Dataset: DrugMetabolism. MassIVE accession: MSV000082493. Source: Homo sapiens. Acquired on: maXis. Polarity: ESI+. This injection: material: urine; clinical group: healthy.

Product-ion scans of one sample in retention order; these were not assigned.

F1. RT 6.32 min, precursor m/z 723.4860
361.271 ... 2, 383.144 ... 5, 439.205 ... 3, 495.267 ... 19, 496.272 ... 5, 551.329 ... 16, 552.331 ... 14, 607.392 ... 29, 608.396 ... 12, 609.397 ... 3, 610.388 ... 1, 663.455 ... 100, 664.456 ... 52, 665.459 ... 12, 666.469 ... 2, 685.436 ... 20, 686.440 ... 6, 687.451 ... 2

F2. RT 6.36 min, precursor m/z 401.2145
117.950 ... 9, 127.031 ... 11, 242.006 ... 9, 352.678 ... 100, 353.179 ... 38, 353.674 ... 34, 354.174 ... 12, 357.897 ... 9, 360.191 ... 16, 367.253 ... 10, 370.006 ... 9, 378.008 ... 13, 379.005 ... 9, 389.713 ... 30, 390.701 ... 12, 391.211 ... 14, 399.243 ... 10, 399.315 ... 34

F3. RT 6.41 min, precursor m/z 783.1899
124.085 ... 12, 225.055 ... 12, 282.044 ... 14, 300.064 ... 18, 337.102 ... 12, 338.090 ... 12, 355.069 ... 14, 356.069 ... 13, 357.069 ... 33, 358.063 ... 11, 371.104 ... 18, 372.096 ... 11, 373.107 ... 17, 446.123 ... 10, 447.112 ... 11, 663.450 ... 12, 781.188 ... 100, 783.191 ... 90

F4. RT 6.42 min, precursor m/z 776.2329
223.060 ... 33, 285.008 ... 14, 297.077 ... 16, 299.061 ... 39, 355.071 ... 61, 356.073 ... 18, 357.068 ... 12, 359.028 ... 15, 371.101 ... 100, 372.101 ... 31, 373.094 ... 36, 429.095 ... 27, 430.091 ... 14, 445.118 ... 57, 446.121 ... 17, 503.114 ... 15, 519.136 ... 15, 776.222 ... 13

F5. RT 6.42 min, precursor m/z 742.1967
147.062 ... 12, 167.052 ... 15, 221.085 ... 23, 225.040 ... 20, 239.096 ... 32, 281.049 ... 18, 299.059 ... 100, 300.062 ... 35, 301.059 ... 21, 344.974 ... 24, 355.067 ... 32, 356.069 ... 20, 359.031 ... 43, 415.039 ... 31, 429.086 ... 44, 430.088 ... 14, 503.106 ... 62, 504.104 ... 23

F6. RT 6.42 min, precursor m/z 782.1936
225.061 ... 21, 285.009 ... 39, 286.014 ... 22, 297.078 ... 21, 299.067 ... 43, 300.060 ... 27, 355.068 ... 66, 356.072 ... 46, 357.066 ... 46, 371.101 ... 48, 372.095 ... 37, 373.098 ... 83, 374.092 ... 28, 429.085 ... 27, 431.090 ... 43, 447.123 ... 38, 506.091 ... 22, 782.189 ... 100

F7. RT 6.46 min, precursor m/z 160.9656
116.974 ... 4, 117.956 ... 46, 128.933 ... 6, 140.971 ... 5, 142.952 ... 16, 160.963 ... 100

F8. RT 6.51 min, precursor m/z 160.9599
117.954 ... 39, 118.953 ... 6, 127.949 ... 9, 135.976 ... 7, 139.984 ... 7, 143.951 ... 7, 148.948 ... 9, 150.972 ... 5, 160.960 ... 100

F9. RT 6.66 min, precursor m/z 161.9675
117.963 ... 100, 118.970 ... 29, 133.978 ... 84, 137.963 ... 26, 142.951 ... 26, 150.952 ... 23, 161.968 ... 34

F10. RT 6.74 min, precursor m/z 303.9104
191.896 ... 20, 193.890 ... 18, 232.882 ... 32, 234.897 ... 27, 236.909 ... 21, 244.878 ... 17, 250.884 ... 18, 252.901 ... 24, 254.896 ... 15, 262.888 ... 16, 263.887 ... 29, 270.913 ... 29, 280.898 ... 100, 281.898 ... 35, 282.885 ... 33, 286.165 ... 17, 298.854 ... 20, 298.914 ... 40

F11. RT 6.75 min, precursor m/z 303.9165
209.873 ... 17, 209.899 ... 42, 217.112 ... 20, 234.891 ... 33, 236.913 ... 18, 244.885 ... 27, 250.884 ... 33, 252.904 ... 43, 254.901 ... 21, 256.020 ... 18, 261.226 ... 22, 261.902 ... 44, 262.886 ... 82, 264.886 ... 45, 280.898 ... 100, 280.953 ... 22, 281.896 ... 62, 282.892 ... 44

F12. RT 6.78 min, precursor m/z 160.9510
115.959 ... 10, 116.070 ... 11, 116.969 ... 8, 117.955 ... 100, 118.952 ... 8, 119.946 ... 12, 126.968 ... 13, 133.972 ... 9, 136.949 ... 9, 141.982 ... 8, 142.932 ... 10, 142.951 ... 38, 143.022 ... 9, 150.938 ... 10, 152.953 ... 9, 158.963 ... 9

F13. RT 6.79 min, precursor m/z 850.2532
285.007 ... 18, 286.012 ... 14, 299.064 ... 14, 341.016 ... 16, 355.069 ... 75, 356.072 ... 57, 357.067 ... 33, 359.026 ... 31, 371.102 ... 100, 372.099 ... 40, 373.103 ... 52, 429.087 ... 33, 430.094 ... 17, 431.083 ... 14, 445.117 ... 38, 446.116 ... 34, 447.120 ... 35, 519.131 ... 19

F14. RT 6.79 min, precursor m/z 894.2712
223.073 ... 13, 225.041 ... 12, 299.058 ... 45, 300.068 ... 21, 341.019 ... 12, 355.069 ... 100, 356.074 ... 49, 357.065 ... 18, 360.030 ... 14, 361.052 ... 13, 371.103 ... 77, 372.106 ... 11, 415.043 ... 11, 429.088 ... 24, 431.083 ... 14, 445.118 ... 38, 446.128 ... 14, 447.127 ... 16

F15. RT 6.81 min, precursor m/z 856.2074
223.059 ... 13, 225.040 ... 16, 285.008 ... 17, 300.064 ... 13, 301.067 ... 26, 355.067 ... 35, 356.071 ... 37, 357.070 ... 100, 358.073 ... 15, 359.041 ... 12, 360.023 ... 13, 371.097 ... 51, 372.100 ... 44, 373.096 ... 54, 445.114 ... 16, 446.121 ... 22, 447.127 ... 13, 856.215 ... 31

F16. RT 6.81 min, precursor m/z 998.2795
281.052 ... 20, 285.013 ... 12, 299.061 ... 16, 326.970 ... 11, 355.073 ... 92, 356.064 ... 31, 357.022 ... 17, 358.075 ... 11, 359.042 ... 13, 360.026 ... 18, 371.105 ... 100, 372.105 ... 44, 373.097 ... 16, 392.337 ... 11, 429.088 ... 75, 431.089 ... 24, 445.118 ... 32, 503.099 ... 15

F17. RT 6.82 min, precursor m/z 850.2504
223.062 ... 15, 285.009 ... 12, 297.082 ... 25, 299.064 ... 31, 300.060 ... 12, 355.068 ... 67, 356.072 ... 29, 357.069 ... 15, 359.031 ... 19, 360.029 ... 13, 371.099 ... 100, 372.104 ... 45, 373.097 ... 30, 429.093 ... 18, 430.088 ... 16, 445.119 ... 53, 447.119 ... 18, 850.253 ... 22

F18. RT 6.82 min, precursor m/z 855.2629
223.062 ... 25, 225.042 ... 24, 239.095 ... 20, 299.063 ... 57, 355.067 ... 80, 356.074 ... 53, 357.067 ... 65, 359.026 ... 28, 361.026 ... 23, 371.103 ... 100, 372.097 ... 47, 373.100 ... 57, 429.092 ... 32, 430.086 ... 27, 431.093 ... 18, 445.118 ... 22, 446.124 ... 41, 447.117 ... 36

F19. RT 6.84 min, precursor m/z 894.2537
190.902 ... 12, 223.064 ... 19, 281.050 ... 24, 285.009 ... 15, 297.080 ... 16, 299.065 ... 26, 355.073 ... 100, 356.074 ... 36, 357.081 ... 17, 359.025 ... 22, 371.103 ... 73, 372.112 ... 37, 373.091 ... 12, 415.036 ... 18, 429.090 ... 13, 445.120 ... 49, 446.121 ... 19, 447.120 ... 13

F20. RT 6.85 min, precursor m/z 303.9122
194.995 ... 10, 209.901 ... 8, 212.898 ... 9, 217.102 ... 11, 232.881 ... 20, 234.895 ... 19, 236.910 ... 9, 244.890 ... 23, 252.901 ... 26, 254.898 ... 12, 262.895 ... 39, 263.892 ... 19, 264.882 ... 12, 268.911 ... 10, 270.914 ... 15, 280.900 ... 100, 282.901 ... 13, 300.907 ... 12

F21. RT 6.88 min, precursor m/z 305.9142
194.882 ... 21, 227.886 ... 23, 236.892 ... 32, 236.915 ... 54, 237.901 ... 23, 245.881 ... 28, 246.878 ... 26, 252.878 ... 28, 252.905 ... 100, 254.902 ... 25, 262.891 ... 87, 263.889 ... 26, 264.867 ... 19, 280.901 ... 68, 281.898 ... 78, 282.899 ... 68, 283.898 ... 36, 298.911 ... 33

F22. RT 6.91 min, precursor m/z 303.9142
219.873 ... 10, 230.865 ... 10, 232.899 ... 11, 234.899 ... 43, 236.907 ... 22, 244.887 ... 14, 245.886 ... 14, 252.905 ... 47, 253.886 ... 17, 254.901 ... 29, 262.890 ... 34, 263.889 ... 14, 264.885 ... 22, 280.899 ... 100, 281.911 ... 18, 282.901 ... 22, 298.909 ... 37, 299.924 ... 11

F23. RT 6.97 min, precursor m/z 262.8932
162.039 ... 4, 194.870 ... 3, 209.899 ... 5, 210.881 ... 3, 211.981 ... 4, 215.989 ... 4, 220.863 ... 4, 233.899 ... 9, 234.889 ... 11, 236.884 ... 4, 237.894 ... 3, 240.848 ... 3, 243.887 ... 7, 245.890 ... 5, 250.882 ... 5, 252.898 ... 5, 261.071 ... 3, 261.130 ... 100

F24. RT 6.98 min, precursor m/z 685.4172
190.900 ... 18, 211.130 ... 8, 345.066 ... 8, 347.965 ... 10, 351.842 ... 11, 422.244 ... 8, 457.193 ... 11, 461.202 ... 14, 513.260 ... 16, 514.265 ... 12, 538.272 ... 8, 553.396 ... 9, 558.818 ... 8, 569.316 ... 38, 601.861 ... 8, 625.380 ... 100, 626.387 ... 23, 685.427 ... 29

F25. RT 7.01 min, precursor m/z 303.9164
139.073 ... 8, 209.896 ... 16, 218.897 ... 16, 234.899 ... 23, 235.882 ... 11, 236.895 ... 15, 238.891 ... 11, 243.121 ... 12, 244.879 ... 17, 245.897 ... 12, 250.887 ... 13, 252.903 ... 34, 262.888 ... 34, 264.874 ... 11, 280.901 ... 100, 281.899 ... 31, 282.900 ... 32, 298.912 ... 34

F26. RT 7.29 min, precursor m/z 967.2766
223.058 ... 25, 239.093 ... 23, 281.049 ... 19, 285.006 ... 12, 297.079 ... 12, 299.060 ... 36, 341.022 ... 14, 355.071 ... 100, 356.071 ... 21, 359.029 ... 15, 371.104 ... 57, 372.100 ... 27, 373.090 ... 19, 429.091 ... 46, 430.086 ... 17, 445.126 ... 42, 446.124 ... 13, 503.102 ... 20

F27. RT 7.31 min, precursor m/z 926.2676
223.063 ... 20, 281.053 ... 21, 285.008 ... 12, 299.052 ... 17, 355.068 ... 95, 356.065 ... 14, 357.067 ... 22, 358.070 ... 12, 371.103 ... 100, 372.103 ... 30, 373.094 ... 18, 429.085 ... 23, 430.092 ... 14, 445.117 ... 43, 446.123 ... 26, 447.118 ... 18, 519.139 ... 17, 924.289 ... 24

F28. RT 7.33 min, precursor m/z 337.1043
81.064 ... 6, 114.976 ... 5, 115.107 ... 10, 173.150 ... 4, 204.107 ... 4, 206.870 ... 4, 276.943 ... 3, 287.060 ... 6, 294.113 ... 4, 296.098 ... 4, 335.306 ... 4, 337.103 ... 100

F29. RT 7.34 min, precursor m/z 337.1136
86.057 ... 100, 149.135 ... 59, 150.124 ... 50, 173.151 ... 56, 174.157 ... 88, 195.096 ... 81, 198.855 ... 53, 210.893 ... 59, 214.813 ... 62, 234.901 ... 72, 261.886 ... 56, 307.105 ... 50

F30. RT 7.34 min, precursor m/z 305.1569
97.062 ... 5, 192.890 ... 4, 209.875 ... 4, 228.873 ... 3, 229.880 ... 4, 234.894 ... 7, 238.007 ... 4, 252.889 ... 5, 254.896 ... 6, 262.876 ... 6, 280.901 ... 20, 281.906 ... 5, 293.154 ... 4, 298.917 ... 4, 300.901 ... 5, 301.901 ... 4, 303.202 ... 5, 305.157 ... 100

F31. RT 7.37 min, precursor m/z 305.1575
92.965 ... 4, 165.016 ... 7, 201.886 ... 7, 209.898 ... 6, 211.887 ... 8, 219.869 ... 6, 227.890 ... 5, 232.881 ... 6, 234.895 ... 11, 236.888 ... 7, 246.885 ... 6, 250.922 ... 6, 254.898 ... 10, 264.887 ... 9, 280.899 ... 30, 282.895 ... 9, 300.906 ... 8, 305.155 ... 100

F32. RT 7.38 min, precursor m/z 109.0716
78.992 ... 6, 109.071 ... 100

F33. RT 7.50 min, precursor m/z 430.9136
90.970 ... 26, 158.964 ... 29, 206.136 ... 4, 222.130 ... 6, 226.949 ... 100, 227.949 ... 5, 248.021 ... 6, 325.790 ... 4, 362.924 ... 13, 378.803 ... 5

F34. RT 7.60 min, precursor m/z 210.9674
91.043 ... 9, 107.924 ... 9, 125.986 ... 11, 131.982 ... 8, 144.999 ... 8, 149.967 ... 9, 150.011 ... 7, 150.931 ... 57, 152.927 ... 8, 168.943 ... 100, 185.965 ... 9, 186.952 ... 28, 188.941 ... 16, 192.997 ... 10, 193.019 ... 9, 193.927 ... 11, 202.870 ... 8, 210.969 ... 42
